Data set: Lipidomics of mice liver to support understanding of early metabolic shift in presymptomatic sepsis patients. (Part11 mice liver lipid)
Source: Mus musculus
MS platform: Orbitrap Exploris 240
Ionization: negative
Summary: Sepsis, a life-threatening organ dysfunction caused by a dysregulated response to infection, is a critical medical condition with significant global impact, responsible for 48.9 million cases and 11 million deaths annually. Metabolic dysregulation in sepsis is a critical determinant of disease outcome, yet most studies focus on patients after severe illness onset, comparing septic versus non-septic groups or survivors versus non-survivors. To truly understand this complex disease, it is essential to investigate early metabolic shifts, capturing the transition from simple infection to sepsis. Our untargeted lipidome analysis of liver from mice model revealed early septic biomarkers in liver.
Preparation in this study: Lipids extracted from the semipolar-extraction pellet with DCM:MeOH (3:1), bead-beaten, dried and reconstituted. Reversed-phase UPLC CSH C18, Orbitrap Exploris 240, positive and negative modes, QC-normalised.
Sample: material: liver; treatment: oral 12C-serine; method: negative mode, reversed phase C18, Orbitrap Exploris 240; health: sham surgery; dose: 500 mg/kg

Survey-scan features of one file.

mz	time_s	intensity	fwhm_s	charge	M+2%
1088.491	491	1.0e5	12	-	-
862.439	491	9.8e4	5	1	-
866.456	491	9.0e4	10	1	-
970.500	491	6.2e4	18	-	-
1110.401	491	6.2e4	19	1	-
973.506	491	5.3e4	3	-	-
950.503	491	5.2e4	14	-	-
901.442	491	5.1e4	12	-	-
944.557	491	5.0e4	8	1	-
810.566	492	2.2e5	10	1	21
845.565	492	1.7e5	12	1	-
799.479	492	1.2e5	10	-	-
1452.004	492	1.0e5	6	1	57
982.533	492	9.1e4	12	-	-
990.553	492	8.0e4	9	-	-
840.453	492	7.2e4	12	1	36
966.557	492	6.6e4	10	-	-
975.519	492	5.1e4	10	-	-
880.539	492	2.4e5	9	1	-
772.465	492	2.1e5	11	1	39
834.451	492	1.4e5	10	-	-
1042.410	492	1.3e5	5	-	-
777.504	492	8.8e4	8	1	-
918.407	492	6.4e4	6	-	-
976.507	492	6.3e4	7	-	-
858.538	492	5.8e4	9	-	-
791.559	493	2.4e5	11	1	-
812.475	493	2.3e5	9	1	-
980.441	493	1.6e5	14	1	-
974.423	493	1.4e5	11	-	-
918.470	493	1.1e5	11	-	-
954.522	493	8.4e4	11	-	-
859.435	493	8.3e4	10	-	-
962.553	493	7.4e4	8	-	-
1058.539	493	4.8e4	9	-	-
886.534	493	1.7e5	11	-	-
1094.508	493	1.6e5	9	1	-
912.536	493	1.4e5	9	-	-
942.556	493	1.2e5	12	1	-
1156.477	493	9.2e4	11	1	-
1010.544	493	8.3e4	9	1	-
944.465	493	8.2e4	10	-	-
980.521	493	7.6e4	11	1	-
1017.498	493	5.9e4	8	-	-
974.509	493	5.2e4	9	-	-
206.960	493	4.7e4	18	-	-
636.278	494	8.8e4	7	1	-
768.554	494	6.4e4	7	-	-
1087.488	494	4.8e4	12	-	-
306.937	495	1.5e5	27	-	-
1032.538	495	8.2e4	11	1	-
1042.494	495	6.9e4	9	-	-
507.294	495	6.4e4	20	-	-
888.528	495	5.1e4	6	-	-
228.960	495	2.5e5	90	-	-
814.500	495	1.1e5	9	1	-
948.506	495	1.1e5	10	1	-
1089.494	495	8.0e4	9	1	-
366.911	495	6.3e4	11	-	-
495.220	495	5.4e4	22	-	-
1224.465	495	5.0e4	9	-	-
1162.496	495	5.0e4	13	-	-
1084.482	495	4.9e4	9	-	-
318.023	496	7.2e4	22	-	-
1028.527	496	6.5e4	11	1	-
300.003	496	5.9e4	25	-	-
227.894	496	5.3e4	8	-	-
502.137	497	2.1e5	25	-	-
239.949	497	1.6e5	22	-	-
271.921	497	8.9e4	26	-	-
636.482	497	2.3e5	9	1	-
299.919	497	5.2e4	40	-	-
558.466	498	1.7e5	8	1	29
227.495	499	1.2e5	3	-	-
246.965	499	6.3e4	48	-	-
585.484	500	9.6e4	9	-	-
888.570	500	5.4e4	8	-	-
308.908	501	9.6e4	69	-	-
274.960	501	8.9e4	28	-	-
607.328	501	2.2e5	133	-	-
492.109	501	1.3e5	64	-	-
638.458	501	4.9e4	7	-	-
217.850	502	4.7e4	38	-	-
812.544	503	1.7e5	9	1	18
211.949	503	9.1e4	20	-	-
503.140	503	5.0e4	30	-	-
970.537	503	7.9e4	9	-	-
836.541	503	6.7e4	9	-	-
996.430	503	6.1e4	11	-	-
930.439	503	5.6e4	10	-	-
843.585	503	5.4e4	9	-	-
908.562	504	1.5e5	12	1	17
494.106	504	1.2e5	46	1	-
257.955	504	7.7e4	26	-	-
467.189	504	7.4e4	25	-	-
1022.429	504	6.9e4	12	-	-
860.469	505	1.6e5	11	-	-
824.484	505	1.4e5	11	-	-
874.504	505	1.3e5	9	-	-
1007.458	505	1.2e5	13	-	-
920.496	505	4.8e4	11	1	-
1052.449	505	4.7e4	9	-	-
798.481	505	2.6e5	11	-	-
922.578	505	2.5e5	15	1	14
886.455	505	7.0e4	11	1	102
844.511	505	6.5e4	9	1	-
922.442	505	6.0e4	11	1	-
893.480	505	5.5e4	12	-	-
984.462	505	5.3e4	8	1	64
960.456	505	5.0e4	13	1	-
890.454	505	4.8e4	9	-	-
971.538	505	4.8e4	8	-	-
1038.524	505	4.7e4	9	1	-
838.491	506	2.3e5	11	1	-
1000.439	506	1.9e5	10	1	22
928.439	506	1.1e5	13	1	-
1074.443	506	9.7e4	11	1	-
884.562	506	9.1e4	13	1	-
922.492	506	8.8e4	11	1	42
954.441	506	7.2e4	11	1	68
999.436	506	6.2e4	9	-	-
803.518	506	6.0e4	10	1	-
1053.539	506	5.3e4	13	-	-
417.207	506	4.7e4	24	-	-
902.496	507	1.7e5	10	1	22
1068.426	507	1.4e5	12	1	-
800.481	507	1.2e5	9	-	-
866.468	507	9.7e4	9	-	-
944.422	507	7.7e4	9	-	-
985.553	507	7.7e4	15	1	-
882.451	507	7.2e4	11	1	-
858.524	507	6.0e4	9	-	-
952.483	507	5.5e4	8	-	-
944.485	507	1.5e5	9	1	-
825.496	507	1.4e5	11	1	-
1482.054	507	1.2e5	8	1	41
892.471	507	1.0e5	10	-	-
1136.415	507	8.9e4	12	-	-
875.506	507	6.4e4	9	-	-
440.911	507	5.9e4	20	-	-
1006.455	508	2.1e5	11	-	-
1052.536	508	8.5e4	15	-	-
844.561	508	7.7e4	15	-	-
857.603	508	7.1e4	13	-	-
885.449	508	6.8e4	10	-	-
970.481	508	5.6e4	14	1	-
744.535	508	5.1e4	9	-	-
984.549	509	1.3e5	15	-	-
861.471	509	8.3e4	9	-	-
347.020	509	7.1e4	40	-	-
1137.416	509	5.5e4	13	-	-
205.840	511	2.5e5	42	-	-
215.868	511	2.4e5	66	-	-
255.822	511	1.7e5	43	-	-
217.866	511	1.5e5	43	-	-
231.918	511	1.0e5	49	-	-
263.889	511	9.8e4	67	-	-
209.834	511	8.8e4	44	-	-
223.839	511	7.4e4	46	-	-
207.837	511	2.5e5	43	-	-
261.892	511	1.5e5	66	-	-
866.591	513	1.3e5	11	1	20
321.904	514	7.9e4	66	-	-
221.889	514	5.6e4	31	-	-
368.889	515	5.1e4	32	-	-
440.889	516	2.2e5	66	-	-
372.901	516	1.8e5	68	-	-
228.846	517	6.6e4	28	-	-
706.821	517	5.0e4	28	-	-
378.918	518	1.4e5	33	-	-
894.481	518	1.2e5	16	-	-
294.885	518	1.1e5	44	-	-
430.859	518	5.9e4	30	-	-
446.906	518	5.7e4	35	-	-
356.923	518	4.7e4	39	-	-
832.510	519	1.9e5	14	1	-
962.467	519	8.4e4	14	1	-
570.846	519	1.1e5	33	-	-
900.496	520	7.6e4	14	1	-
895.485	520	7.0e4	14	-	-
752.523	521	1.8e5	11	1	19
748.528	521	7.9e4	10	1	-
220.814	521	7.2e4	29	-	-
242.898	521	6.3e4	26	-	-
299.866	521	5.6e4	30	-	-
316.887	522	5.1e4	45	-	-
709.551	523	9.8e4	10	-	-
218.817	524	7.1e4	28	-	-
352.854	524	5.8e4	3	-	-
259.816	524	5.6e4	43	-	-
200.859	524	5.0e4	4	-	-
508.876	525	1.2e5	34	-	-
288.936	525	2.3e5	71	-	-
884.563	526	1.7e5	11	1	-
778.562	526	8.0e4	9	1	-
257.819	527	1.4e5	42	-	-
946.533	527	8.9e4	9	-	-
806.545	527	5.2e4	11	1	-
938.467	528	7.0e4	8	-	-
952.549	528	6.5e4	10	1	-
913.582	528	1.1e5	9	1	17
226.966	528	7.3e4	69	-	-
297.869	528	6.0e4	30	-	-
310.931	529	1.9e5	45	-	-
576.863	529	7.5e4	31	-	-
906.586	529	5.2e4	9	1	-
498.847	529	4.8e4	33	-	-
871.485	529	5.5e4	10	1	-
808.510	530	1.7e5	10	1	-
876.496	531	5.7e4	11	1	-
300.902	531	4.9e4	34	-	-
638.834	532	7.8e4	28	-	-
259.934	532	4.8e4	29	-	-
204.957	532	4.7e4	84	-	-
434.872	532	1.1e5	67	-	-
776.323	532	6.4e4	6	-	-
305.917	532	5.2e4	71	-	-
322.887	532	5.0e4	68	-	-
424.911	533	5.2e4	31	-	-
378.858	533	5.1e4	38	-	-
988.444	533	4.8e4	9	-	-
303.939	534	6.9e4	27	-	-
858.487	534	9.3e4	7	1	-
780.471	534	5.9e4	11	-	-
774.325	534	4.7e4	6	1	-
852.470	535	1.8e5	9	1	19
920.456	535	1.2e5	9	1	-
232.915	535	7.4e4	29	-	-
775.458	535	5.3e4	8	-	-
922.578	535	1.0e5	11	1	-
608.331	536	8.8e4	131	-	-
842.591	537	1.7e5	19	1	-
984.548	537	6.0e4	7	1	-
456.862	537	5.1e4	65	-	-
788.581	537	9.6e4	11	-	-
1004.538	537	8.7e4	13	-	-
348.984	537	7.4e4	29	-	-
1212.514	537	7.1e4	11	-	-
1082.554	538	1.0e5	11	-	-
1031.548	538	9.2e4	10	-	-
1274.483	538	7.2e4	9	1	-
1268.464	538	5.2e4	11	-	-
260.932	538	5.1e4	17	-	-
1150.474	538	4.7e4	9	-	-
1144.525	539	1.9e5	10	1	-
931.557	539	1.6e5	10	1	-
962.553	539	1.6e5	10	1	-
998.526	539	1.4e5	11	1	50
1083.564	539	1.2e5	11	1	-
1206.496	539	1.1e5	11	1	35
1134.499	539	6.8e4	10	-	-
1006.536	539	6.1e4	11	-	-
1061.563	539	5.8e4	11	-	-
1094.515	539	5.5e4	13	1	61
1098.526	539	5.1e4	11	-	-
936.550	539	2.1e5	9	1	46
895.582	539	1.9e5	10	-	-
1138.507	539	1.4e5	11	1	31
1066.513	539	1.1e5	10	1	-
871.563	539	9.1e4	12	-	-
1082.489	539	7.2e4	9	-	-
1137.504	539	7.2e4	6	-	-
203.074	539	6.3e4	15	-	-
1136.494	539	6.1e4	9	-	-
1024.522	539	5.7e4	10	-	-
952.531	539	5.0e4	9	-	-
206.960	539	4.6e4	24	-	-
1069.516	540	9.2e4	7	1	-
1026.524	540	8.6e4	11	1	-
495.244	540	7.5e4	20	-	-
789.583	540	6.2e4	10	-	-
1160.496	540	5.7e4	12	1	-
365.884	540	5.6e4	43	-	-
225.897	541	2.5e5	3	-	-
239.949	541	2.3e5	11	-	-
512.166	541	1.9e5	13	1	30
229.921	541	1.5e5	66	-	-
352.853	541	1.1e5	5	-	-
271.921	541	9.7e4	19	-	-
241.946	541	9.2e4	4	-	-
299.919	541	7.2e4	14	-	-
1060.559	541	7.1e4	9	-	-
313.968	541	7.1e4	17	-	-
227.894	541	6.8e4	5	-	-
231.871	541	6.7e4	10	-	-
1065.524	541	6.7e4	7	-	-
1020.519	541	6.4e4	11	1	44
361.889	541	5.9e4	11	-	-
281.950	541	5.7e4	7	-	-
1005.540	541	5.6e4	8	-	-
626.252	541	5.6e4	13	-	-
930.554	541	2.5e5	10	-	-
992.571	541	1.5e5	9	1	-
1040.567	541	7.7e4	11	-	-
1092.508	541	7.0e4	13	1	-
878.681	541	7.0e4	3	-	-
1025.535	541	5.4e4	8	-	-
870.561	542	2.2e5	10	-	-
1030.538	542	9.9e4	11	-	-
896.586	542	9.8e4	9	-	-
728.524	542	8.8e4	12	-	-
687.496	542	6.7e4	20	1	-
460.104	542	5.9e4	58	-	-
964.564	542	5.8e4	11	-	-
201.071	542	5.7e4	14	-	-
1135.502	542	5.5e4	12	-	-
850.493	542	5.3e4	8	-	-
1108.552	542	4.9e4	11	-	-
949.588	543	8.0e4	8	-	-
882.479	543	7.7e4	9	1	-
1012.569	543	7.7e4	9	-	-
1014.505	543	7.5e4	10	-	-
878.499	543	7.2e4	12	-	-
257.958	543	5.7e4	5	-	-
1068.509	543	5.6e4	10	-	-
1213.516	543	5.6e4	11	-	-
362.934	543	5.4e4	43	-	-
844.598	543	4.9e4	14	-	-
566.283	543	4.8e4	12	-	-
1028.519	543	5.6e4	12	-	-
1083.494	543	5.4e4	13	-	-
495.220	543	5.1e4	14	-	-
888.496	543	4.7e4	12	-	-
820.511	544	1.3e5	11	1	-
816.516	544	8.4e4	14	1	-
950.469	544	5.0e4	9	-	-
920.492	544	4.9e4	11	-	-
897.500	545	5.4e4	9	-	-
384.160	545	4.9e4	17	-	-
982.524	546	6.5e4	11	1	-
892.539	546	6.0e4	9	1	-
902.513	546	5.4e4	9	-	-
834.526	547	1.5e5	11	1	73
830.523	547	1.2e5	11	1	-
838.559	547	1.0e5	10	1	22
964.484	547	6.4e4	11	1	96
972.595	547	6.0e4	11	-	-
976.505	547	2.3e5	10	1	-
896.498	547	8.2e4	11	-	-
770.530	547	7.9e4	11	1	-
1038.477	547	7.5e4	11	1	-
914.535	548	2.1e5	9	1	-
769.536	548	1.2e5	11	-	-
1044.493	549	1.1e5	11	1	-
898.499	549	7.9e4	11	1	28
310.870	549	6.0e4	56	-	-
904.509	549	5.3e4	12	-	-
1106.463	549	7.6e4	11	-	-
940.537	550	4.7e4	7	-	-
424.911	551	4.8e4	17	-	-
248.900	552	1.0e5	66	-	-
254.957	553	1.7e5	72	-	-
502.859	553	1.2e5	18	-	-
324.942	556	5.4e4	17	-	-
239.949	557	2.3e5	5	-	-
225.897	557	1.9e5	5	-	-
212.911	557	1.4e5	3	-	-
205.988	557	8.4e4	5	-	-
616.224	557	5.2e4	24	-	-
227.895	557	5.0e4	4	-	-
391.031	558	5.6e4	17	-	-
313.054	559	1.1e5	74	-	-
271.007	560	1.9e5	49	-	-
318.023	560	7.9e4	12	-	-
1086.482	561	1.1e5	16	-	-
724.528	561	9.1e4	8	1	-
211.949	561	8.5e4	30	-	-
774.543	561	8.4e4	10	-	-
1048.514	561	7.6e4	16	-	-
1268.454	561	7.0e4	18	-	-
295.043	561	5.4e4	84	-	-
1190.439	561	4.9e4	21	-	-
698.513	561	1.5e5	10	1	-
1133.483	561	1.3e5	17	-	-
1200.468	561	1.2e5	18	-	-
1060.482	561	1.1e5	18	-	-
998.510	561	7.3e4	11	-	-
1077.466	561	6.3e4	18	-	-
1262.436	561	5.9e4	14	-	-
1019.504	562	1.2e5	16	-	-
1096.508	562	6.9e4	13	-	-
1102.525	562	6.5e4	14	-	-
1155.477	562	5.5e4	18	-	-
942.556	563	1.4e5	14	1	-
258.952	563	7.5e4	56	-	-
225.002	563	6.8e4	52	-	-
1126.466	563	6.5e4	5	-	-
1082.470	563	6.2e4	14	1	-
1193.448	563	5.4e4	16	-	-
1004.526	563	1.8e5	15	1	-
1061.486	563	9.2e4	15	-	-
1194.449	563	7.9e4	18	-	-
914.493	563	6.6e4	10	-	-
878.509	563	6.6e4	12	-	-
239.903	564	1.2e5	12	-	-
931.524	564	1.1e5	19	-	-
1024.511	564	9.3e4	14	1	34
865.536	564	8.1e4	13	-	-
318.937	564	5.9e4	25	-	-
420.840	564	4.6e4	5	-	-
